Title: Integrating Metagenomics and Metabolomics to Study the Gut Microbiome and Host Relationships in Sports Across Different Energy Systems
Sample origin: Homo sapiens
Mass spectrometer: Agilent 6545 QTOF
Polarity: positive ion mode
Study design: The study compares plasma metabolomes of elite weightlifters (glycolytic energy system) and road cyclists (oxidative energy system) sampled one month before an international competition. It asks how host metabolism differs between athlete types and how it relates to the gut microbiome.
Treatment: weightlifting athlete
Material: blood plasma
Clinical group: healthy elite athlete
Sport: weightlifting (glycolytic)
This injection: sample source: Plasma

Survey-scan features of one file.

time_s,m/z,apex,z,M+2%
1005,789.560,3.2e3,-,-
1005,897.455,3.2e3,1,-
1005,854.623,2.1e3,-,-
1005,942.344,2.1e3,-,-
1005,121.072,2.0e3,-,-
1005,922.472,1.7e3,-,-
1006,684.203,8.3e3,-,-
1006,728.525,5.2e3,-,-
1006,435.347,2.9e3,-,-
1006,824.640,2.5e3,-,-
1006,826.672,1.7e3,-,-
1007,654.604,5.7e3,-,-
1007,515.372,5.1e3,-,-
1007,655.608,4.0e3,-,-
1007,748.580,3.7e3,-,-
1007,925.273,2.7e3,-,-
1007,942.672,1.7e3,-,-
1007,880.665,1.6e3,-,-
1008,523.436,6.6e3,-,-
1008,859.499,5.6e3,-,-
1008,773.625,5.0e3,-,-
1008,488.396,4.5e3,1,-
1008,777.579,2.3e3,-,-
1008,878.479,2.2e3,-,-
1008,326.398,1.8e3,-,-
1008,631.442,1.5e3,-,-
1008,722.559,1.5e3,-,-
1009,540.448,5.3e3,-,-
1009,497.423,4.4e3,-,-
1009,327.253,4.0e3,-,-
1009,792.703,2.0e3,-,-
1009,803.605,1.6e3,-,-
1009,865.527,1.6e3,-,-
1010,521.427,8.8e3,-,-
1010,637.502,7.6e3,1,-
1010,615.521,4.8e3,-,-
1010,547.402,4.0e3,-,-
1010,858.652,3.5e3,-,-
1010,541.452,3.3e3,-,-
1010,610.503,2.6e3,-,-
1010,767.658,2.4e3,-,-
1011,723.510,3.9e3,-,-
1011,545.410,2.3e3,-,-
1011,384.348,2.0e3,-,-
1011,927.334,1.8e3,-,-
1012,682.489,5.3e3,-,-
1012,850.252,4.1e3,1,81
1012,776.576,3.4e3,-,-
1012,298.365,3.4e3,-,-
1012,184.087,3.4e3,-,-
1012,279.094,2.9e3,-,-
1012,399.251,2.2e3,-,-
1012,571.432,1.8e3,-,-
1013,265.253,3.7e3,-,-
1013,571.493,2.8e3,-,-
1013,739.573,2.1e3,-,-
1013,97.102,2.0e3,-,-
1013,277.217,1.9e3,-,-
1014,858.497,8.6e3,-,-
1014,425.400,7.2e3,-,-
1014,594.482,6.9e3,-,-
1014,709.517,6.0e3,-,-
1014,551.466,5.6e3,-,-
1014,701.411,4.2e3,-,-
1014,283.264,3.6e3,-,-
1014,299.259,3.5e3,-,-
1014,317.269,2.6e3,-,-
1014,69.070,2.5e3,-,-
1014,81.070,2.2e3,-,-
1014,924.481,2.2e3,-,-
1014,592.496,2.1e3,-,-
1015,745.560,7.8e3,-,-
1015,607.434,3.8e3,-,-
1015,671.469,3.6e3,1,-
1015,253.253,2.9e3,-,-
1015,694.498,2.6e3,-,-
1015,796.695,2.5e3,-,-
1015,927.667,2.5e3,-,-
1015,887.530,2.2e3,-,-
1015,999.290,2.1e3,-,-
1015,903.465,1.8e3,-,-
1015,736.538,1.6e3,-,-
1016,584.475,6.7e3,1,-
1016,305.304,5.6e3,-,-
1016,111.117,2.5e3,-,-
1016,791.626,2.2e3,-,-
1016,933.512,2.2e3,-,-
1016,721.505,1.7e3,-,-
1016,767.699,1.7e3,-,-
1017,686.440,5.8e3,-,-
1017,840.486,5.1e3,1,-
1017,949.470,3.1e3,-,-
1017,304.321,2.6e3,-,-
1017,890.498,2.5e3,-,-
1017,818.512,2.5e3,-,-
1017,904.479,2.3e3,-,-
1017,791.616,2.1e3,-,-
1017,776.614,2.1e3,-,-
1017,1056.296,2.0e3,-,-
1017,800.577,1.9e3,-,-
